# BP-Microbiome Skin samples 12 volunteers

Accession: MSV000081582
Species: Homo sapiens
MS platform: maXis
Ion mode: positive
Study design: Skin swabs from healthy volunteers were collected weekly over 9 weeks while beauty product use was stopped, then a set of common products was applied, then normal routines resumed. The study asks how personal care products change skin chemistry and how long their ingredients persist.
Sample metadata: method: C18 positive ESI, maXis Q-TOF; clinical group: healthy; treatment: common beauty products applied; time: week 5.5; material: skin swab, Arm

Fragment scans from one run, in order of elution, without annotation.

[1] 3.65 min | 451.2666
mz 97.096 intens 56
mz 138.059 intens 77
mz 140.066 intens 70
mz 145.120 intens 74
mz 159.086 intens 81
mz 169.077 intens 52
mz 209.078 intens 59
mz 213.116 intens 66
mz 223.141 intens 62
mz 237.105 intens 75
mz 257.139 intens 49
mz 261.110 intens 100
mz 265.151 intens 48
mz 281.143 intens 73
mz 285.221 intens 62
mz 296.246 intens 78
mz 316.071 intens 37
mz 332.998 intens 49
mz 337.164 intens 63
mz 357.889 intens 59
mz 361.168 intens 42
mz 365.180 intens 41
mz 375.224 intens 58
mz 377.264 intens 67
mz 379.275 intens 67
mz 385.120 intens 64
mz 390.172 intens 47
mz 399.113 intens 95
mz 417.189 intens 55
mz 424.018 intens 78
mz 430.242 intens 49
mz 433.175 intens 90
mz 433.518 intens 47
mz 435.217 intens 40
mz 435.246 intens 100
mz 449.209 intens 77

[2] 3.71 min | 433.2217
mz 97.063 intens 28
mz 97.099 intens 35
mz 107.048 intens 40
mz 108.047 intens 30
mz 127.077 intens 38
mz 128.063 intens 28
mz 131.049 intens 55
mz 159.119 intens 40
mz 171.088 intens 34
mz 188.113 intens 43
mz 189.124 intens 27
mz 202.106 intens 33
mz 211.040 intens 35
mz 211.127 intens 29
mz 213.127 intens 38
mz 216.007 intens 27
mz 225.130 intens 30
mz 226.097 intens 31
mz 265.107 intens 28
mz 272.058 intens 27
mz 283.967 intens 30
mz 296.230 intens 34
mz 307.053 intens 28
mz 307.171 intens 100
mz 308.165 intens 29
mz 320.856 intens 26
mz 330.109 intens 53
mz 349.178 intens 28
mz 361.173 intens 51
mz 361.218 intens 25
mz 367.121 intens 33
mz 371.165 intens 33
mz 385.229 intens 26
mz 397.265 intens 30
mz 401.219 intens 60
mz 413.260 intens 37

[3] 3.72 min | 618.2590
mz 95.049 intens 92
mz 95.072 intens 74
mz 145.079 intens 76
mz 193.081 intens 34
mz 197.085 intens 79
mz 213.046 intens 79
mz 228.062 intens 100
mz 262.107 intens 97
mz 307.220 intens 66
mz 313.070 intens 76
mz 323.047 intens 92
mz 335.087 intens 61
mz 335.178 intens 89
mz 335.222 intens 77
mz 337.102 intens 45
mz 339.153 intens 65
mz 346.023 intens 89
mz 351.148 intens 50
mz 356.281 intens 29
mz 369.211 intens 63
mz 375.101 intens 60
mz 381.194 intens 63
mz 382.091 intens 29
mz 391.969 intens 60
mz 402.022 intens 53
mz 444.121 intens 66
mz 501.271 intens 60
mz 547.367 intens 65
mz 555.733 intens 48
mz 561.328 intens 55
mz 565.330 intens 55
mz 582.277 intens 50
mz 603.448 intens 35
mz 615.234 intens 66
mz 616.266 intens 65
mz 618.266 intens 87

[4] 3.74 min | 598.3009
mz 89.062 intens 21
mz 123.080 intens 20
mz 133.085 intens 20
mz 134.108 intens 19
mz 181.052 intens 25
mz 182.082 intens 17
mz 183.103 intens 23
mz 184.072 intens 100
mz 185.076 intens 46
mz 204.081 intens 15
mz 205.084 intens 21
mz 206.059 intens 23
mz 209.086 intens 20
mz 248.053 intens 19
mz 326.809 intens 18
mz 341.103 intens 15
mz 349.154 intens 14
mz 396.841 intens 14
mz 416.272 intens 19
mz 427.200 intens 14
mz 434.019 intens 17
mz 441.147 intens 23
mz 445.164 intens 16
mz 455.203 intens 16
mz 457.271 intens 25
mz 464.149 intens 18
mz 513.252 intens 14
mz 522.226 intens 18
mz 554.323 intens 14
mz 561.785 intens 19
mz 562.351 intens 15
mz 567.274 intens 15
mz 572.422 intens 20
mz 596.290 intens 14
mz 596.337 intens 17
mz 598.296 intens 48

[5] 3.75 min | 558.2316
mz 109.097 intens 26
mz 140.069 intens 100
mz 141.069 intens 23
mz 141.129 intens 28
mz 184.070 intens 24
mz 191.105 intens 21
mz 204.029 intens 24
mz 224.173 intens 14
mz 227.123 intens 18
mz 253.081 intens 19
mz 271.127 intens 14
mz 289.118 intens 23
mz 311.079 intens 18
mz 315.205 intens 20
mz 319.100 intens 21
mz 323.118 intens 19
mz 327.122 intens 16
mz 341.089 intens 15
mz 374.970 intens 17
mz 427.151 intens 23
mz 445.143 intens 15
mz 446.260 intens 13
mz 463.280 intens 14
mz 466.151 intens 20
mz 471.104 intens 22
mz 483.267 intens 22
mz 495.294 intens 13
mz 497.224 intens 12
mz 497.761 intens 18
mz 499.075 intens 15
mz 521.350 intens 32
mz 538.293 intens 19
mz 555.194 intens 14
mz 555.292 intens 21
mz 556.262 intens 16
mz 556.334 intens 18

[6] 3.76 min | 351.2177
mz 97.063 intens 61
mz 99.040 intens 26
mz 101.058 intens 41
mz 131.088 intens 50
mz 165.094 intens 57
mz 173.094 intens 34
mz 173.154 intens 43
mz 174.153 intens 48
mz 177.021 intens 54
mz 185.131 intens 37
mz 207.056 intens 66
mz 235.239 intens 30
mz 237.112 intens 45
mz 238.071 intens 42
mz 241.960 intens 21
mz 290.198 intens 29
mz 293.172 intens 38
mz 307.252 intens 33
mz 309.150 intens 59
mz 314.719 intens 21
mz 315.209 intens 44
mz 327.053 intens 35
mz 335.207 intens 50
mz 336.869 intens 21
mz 349.160 intens 61
mz 349.202 intens 100

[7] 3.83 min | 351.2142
mz 97.100 intens 19
mz 125.057 intens 13
mz 125.091 intens 23
mz 149.057 intens 17
mz 159.081 intens 19
mz 161.093 intens 23
mz 175.035 intens 17
mz 198.088 intens 14
mz 227.111 intens 20
mz 241.182 intens 16
mz 269.323 intens 12
mz 285.227 intens 22
mz 288.987 intens 19
mz 294.139 intens 27
mz 300.108 intens 15
mz 302.967 intens 17
mz 319.107 intens 22
mz 319.156 intens 10
mz 333.208 intens 15
mz 333.292 intens 17
mz 334.236 intens 19
mz 335.160 intens 17
mz 344.873 intens 19
mz 347.803 intens 19
mz 349.208 intens 15
mz 351.210 intens 100

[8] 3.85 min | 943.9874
mz 183.111 intens 15
mz 208.070 intens 17
mz 250.042 intens 15
mz 273.108 intens 19
mz 285.187 intens 16
mz 311.111 intens 24
mz 354.097 intens 19
mz 366.142 intens 23
mz 367.242 intens 17
mz 390.212 intens 22
mz 404.141 intens 18
mz 446.197 intens 22
mz 447.142 intens 16
mz 453.067 intens 15
mz 489.185 intens 17
mz 503.262 intens 18
mz 526.117 intens 22
mz 562.068 intens 21
mz 565.958 intens 17
mz 587.098 intens 17
mz 605.114 intens 26
mz 610.259 intens 17
mz 683.248 intens 18
mz 707.222 intens 19
mz 749.005 intens 15
mz 790.219 intens 23
mz 825.977 intens 19
mz 831.901 intens 17
mz 849.388 intens 16
mz 866.946 intens 20
mz 883.070 intens 16
mz 898.127 intens 15
mz 927.804 intens 17
mz 941.336 intens 18
mz 941.381 intens 17
mz 943.985 intens 100

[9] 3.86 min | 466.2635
mz 93.030 intens 36
mz 110.071 intens 28
mz 117.055 intens 27
mz 121.103 intens 52
mz 125.095 intens 39
mz 140.066 intens 26
mz 176.105 intens 45
mz 191.069 intens 33
mz 209.115 intens 49
mz 211.092 intens 43
mz 217.089 intens 44
mz 227.128 intens 39
mz 227.153 intens 43
mz 245.133 intens 100
mz 248.147 intens 28
mz 259.119 intens 28
mz 261.136 intens 51
mz 287.141 intens 59
mz 294.801 intens 34
mz 327.103 intens 35
mz 332.175 intens 28
mz 345.073 intens 30
mz 347.103 intens 33
mz 413.221 intens 35
mz 414.214 intens 28
mz 424.169 intens 32
mz 429.202 intens 70
mz 429.257 intens 36
mz 431.230 intens 36
mz 432.265 intens 26
mz 436.242 intens 24
mz 445.198 intens 34
mz 447.180 intens 30
mz 447.230 intens 39
mz 464.247 intens 28
mz 464.288 intens 29

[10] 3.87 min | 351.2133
mz 97.075 intens 17
mz 107.082 intens 19
mz 118.066 intens 24
mz 121.064 intens 24
mz 139.042 intens 22
mz 145.065 intens 16
mz 153.093 intens 20
mz 161.093 intens 18
mz 161.129 intens 18
mz 170.925 intens 8
mz 211.141 intens 15
mz 212.136 intens 16
mz 213.127 intens 8
mz 254.009 intens 17
mz 275.145 intens 25
mz 288.055 intens 10
mz 290.889 intens 12
mz 295.170 intens 20
mz 330.959 intens 15
mz 337.321 intens 8
mz 339.992 intens 5
mz 343.140 intens 12
mz 345.040 intens 18
mz 347.974 intens 7
mz 349.162 intens 25
mz 349.195 intens 13
mz 351.213 intens 100

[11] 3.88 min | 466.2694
mz 124.046 intens 58
mz 127.113 intens 49
mz 139.073 intens 61
mz 140.071 intens 49
mz 143.091 intens 49
mz 149.091 intens 56
mz 167.075 intens 56
mz 171.102 intens 82
mz 173.115 intens 60
mz 183.100 intens 57
mz 185.096 intens 67
mz 189.118 intens 62
mz 209.084 intens 68
mz 221.085 intens 68
mz 227.120 intens 73
mz 245.135 intens 100
mz 251.134 intens 87
mz 281.173 intens 63
mz 283.207 intens 61
mz 295.211 intens 43
mz 301.053 intens 48
mz 332.182 intens 68
mz 335.174 intens 64
mz 340.139 intens 54
mz 343.074 intens 50
mz 351.759 intens 71
mz 378.164 intens 55
mz 415.214 intens 49
mz 431.233 intens 90
mz 432.220 intens 60
mz 433.229 intens 63
mz 447.239 intens 77
mz 449.166 intens 46
mz 450.271 intens 67
mz 464.234 intens 55
mz 464.301 intens 75

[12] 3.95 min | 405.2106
mz 97.065 intens 72
mz 98.102 intens 42
mz 125.062 intens 67
mz 143.065 intens 59
mz 143.106 intens 58
mz 153.128 intens 39
mz 163.146 intens 32
mz 170.079 intens 41
mz 172.104 intens 50
mz 213.116 intens 40
mz 215.129 intens 43
mz 217.110 intens 50
mz 225.007 intens 45
mz 227.128 intens 52
mz 243.137 intens 44
mz 245.141 intens 100
mz 246.140 intens 33
mz 251.124 intens 51
mz 261.078 intens 37
mz 265.109 intens 42
mz 268.118 intens 40
mz 291.228 intens 52
mz 309.213 intens 35
mz 321.024 intens 47
mz 322.190 intens 41
mz 346.851 intens 56
mz 347.696 intens 40
mz 351.230 intens 43
mz 351.264 intens 38
mz 367.052 intens 41
mz 368.214 intens 41
mz 369.180 intens 57
mz 370.197 intens 38
mz 386.197 intens 42
mz 387.194 intens 46
mz 388.204 intens 31
